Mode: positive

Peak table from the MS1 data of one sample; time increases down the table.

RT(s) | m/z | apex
961 | 403.299 | 4.7e1
961 | 718.715 | 4.3e1
961 | 398.373 | 4.0e1
961 | 644.601 | 1.5e2
961 | 517.444 | 1.4e2
961 | 645.593 | 9.6e1
961 | 446.359 | 9.4e1
961 | 637.634 | 8.0e1
961 | 483.362 | 6.0e1
961 | 149.027 | 5.4e1
961 | 406.345 | 4.7e1
961 | 921.720 | 4.7e1
962 | 660.632 | 1.3e2
962 | 451.396 | 1.2e2
962 | 456.446 | 1.0e2
962 | 647.608 | 9.7e1
962 | 541.436 | 8.0e1
962 | 528.542 | 7.8e1
962 | 609.503 | 6.1e1
962 | 102.088 | 5.5e1
962 | 596.601 | 1.6e2
962 | 426.393 | 1.5e2
962 | 585.497 | 1.3e2
962 | 626.562 | 1.3e2
962 | 664.650 | 1.3e2
962 | 391.289 | 1.0e2
962 | 367.307 | 7.9e1
962 | 412.388 | 5.9e1
962 | 665.666 | 5.5e1
962 | 639.655 | 5.2e1
962 | 375.268 | 3.4e1
963 | 607.582 | 1.6e2
963 | 530.459 | 1.5e2
963 | 587.523 | 1.4e2
963 | 617.571 | 1.4e2
963 | 449.382 | 1.2e2
963 | 613.529 | 1.2e2
963 | 489.407 | 1.1e2
963 | 475.391 | 1.1e2
963 | 439.395 | 9.6e1
963 | 366.319 | 9.2e1
963 | 638.541 | 7.2e1
963 | 338.343 | 6.9e1
963 | 223.990 | 6.6e1
963 | 486.496 | 6.1e1
963 | 354.299 | 5.5e1
963 | 392.309 | 5.3e1
963 | 341.285 | 5.3e1
963 | 710.634 | 5.3e1
963 | 431.329 | 5.0e1
963 | 387.272 | 4.0e1
963 | 351.273 | 3.6e1
963 | 438.390 | 1.6e2
963 | 621.600 | 1.3e2
963 | 631.585 | 1.1e2
963 | 425.377 | 9.9e1
963 | 569.468 | 9.8e1
963 | 469.444 | 8.5e1
963 | 458.371 | 5.8e1
964 | 505.442 | 1.3e2
964 | 676.657 | 1.3e2
964 | 702.531 | 1.2e2
964 | 459.352 | 1.1e2
964 | 512.414 | 1.1e2
964 | 678.661 | 1.1e2
964 | 515.425 | 9.7e1
964 | 422.368 | 9.6e1
964 | 513.413 | 9.3e1
964 | 353.285 | 7.0e1
964 | 706.706 | 5.8e1
964 | 481.349 | 5.3e1
964 | 349.290 | 4.8e1
965 | 615.522 | 1.6e2
965 | 646.616 | 1.6e2
965 | 529.425 | 1.5e2
965 | 649.625 | 1.0e2
965 | 499.507 | 8.4e1
965 | 700.551 | 8.4e1
965 | 625.521 | 8.3e1
965 | 365.287 | 8.0e1
965 | 596.499 | 7.9e1
965 | 716.555 | 6.6e1
965 | 407.337 | 6.4e1
965 | 713.604 | 6.2e1
965 | 381.320 | 4.8e1
965 | 432.353 | 4.7e1
965 | 378.317 | 4.4e1
965 | 375.276 | 4.3e1
965 | 395.346 | 3.8e1
965 | 458.467 | 3.5e1
965 | 507.458 | 1.5e2
965 | 650.648 | 1.4e2
965 | 491.429 | 1.3e2
965 | 626.552 | 1.3e2
965 | 527.432 | 1.1e2
965 | 408.356 | 7.4e1
965 | 611.620 | 6.7e1
965 | 665.655 | 6.4e1
965 | 282.281 | 5.1e1
965 | 472.477 | 4.9e1
965 | 645.476 | 4.0e1
966 | 556.455 | 1.5e2
966 | 487.382 | 1.2e2
966 | 658.619 | 1.1e2
966 | 527.425 | 1.1e2
966 | 461.381 | 1.0e2
966 | 514.425 | 9.9e1
966 | 609.608 | 9.9e1
966 | 688.658 | 9.3e1
966 | 703.534 | 7.5e1
966 | 704.685 | 6.4e1
966 | 431.337 | 5.4e1
966 | 406.336 | 4.7e1
966 | 542.449 | 1.5e2
966 | 493.446 | 1.5e2
966 | 450.400 | 1.3e2
966 | 599.505 | 1.1e2
966 | 609.596 | 1.0e2
966 | 641.558 | 9.4e1
966 | 514.440 | 8.9e1
966 | 443.334 | 8.3e1
966 | 556.568 | 7.6e1
966 | 223.992 | 5.8e1
966 | 707.491 | 5.4e1
967 | 464.415 | 1.6e2
967 | 437.380 | 1.3e2
967 | 453.409 | 1.2e2
967 | 470.466 | 1.2e2
967 | 462.398 | 1.1e2
967 | 461.375 | 1.1e2
967 | 610.519 | 1.0e2
967 | 541.429 | 7.6e1
967 | 696.632 | 7.5e1
967 | 419.335 | 6.6e1
967 | 313.243 | 5.6e1
967 | 368.310 | 5.4e1
967 | 751.510 | 4.5e1
967 | 730.556 | 4.4e1
967 | 408.925 | 3.6e1
967 | 517.443 | 1.2e2
967 | 629.552 | 1.1e2
967 | 555.568 | 1.1e2
967 | 690.663 | 8.8e1
967 | 542.563 | 8.2e1
967 | 393.322 | 6.2e1
967 | 442.428 | 5.8e1
967 | 741.435 | 4.9e1
968 | 595.589 | 1.3e2
968 | 475.398 | 1.1e2
968 | 439.389 | 9.9e1
968 | 380.327 | 9.8e1
968 | 473.367 | 9.6e1
968 | 465.332 | 8.6e1
968 | 514.524 | 6.3e1
968 | 428.417 | 5.7e1
968 | 595.470 | 5.6e1
968 | 708.602 | 5.6e1
968 | 605.571 | 1.6e2
968 | 410.355 | 1.6e2
968 | 516.445 | 1.3e2
968 | 394.345 | 7.7e1
968 | 355.299 | 6.1e1
968 | 368.317 | 5.2e1
968 | 414.398 | 4.4e1
968 | 727.656 | 4.4e1
968 | 413.383 | 4.1e1
969 | 425.373 | 1.2e2
969 | 640.573 | 1.2e2
969 | 668.596 | 1.1e2
969 | 573.517 | 1.1e2
969 | 448.385 | 1.1e2
969 | 696.617 | 8.0e1
969 | 541.440 | 7.9e1
969 | 652.560 | 7.5e1
969 | 354.290 | 7.2e1
969 | 677.662 | 6.4e1
969 | 427.391 | 6.1e1
969 | 395.337 | 4.7e1
969 | 102.094 | 4.5e1
969 | 598.628 | 4.2e1
969 | 533.478 | 1.6e2
969 | 509.484 | 1.6e2
969 | 478.436 | 1.6e2
969 | 581.577 | 1.5e2
969 | 574.423 | 1.4e2
969 | 468.451 | 1.4e2
969 | 656.580 | 1.3e2
969 | 660.634 | 1.2e2
969 | 513.414 | 1.1e2
969 | 366.315 | 1.0e2
969 | 436.377 | 1.0e2
969 | 553.418 | 5.6e1
970 | 490.428 | 1.6e2
970 | 624.635 | 1.3e2
970 | 454.371 | 1.3e2
970 | 473.375 | 1.1e2
970 | 471.363 | 7.9e1
970 | 686.658 | 7.5e1
970 | 639.534 | 7.2e1
970 | 659.620 | 6.3e1
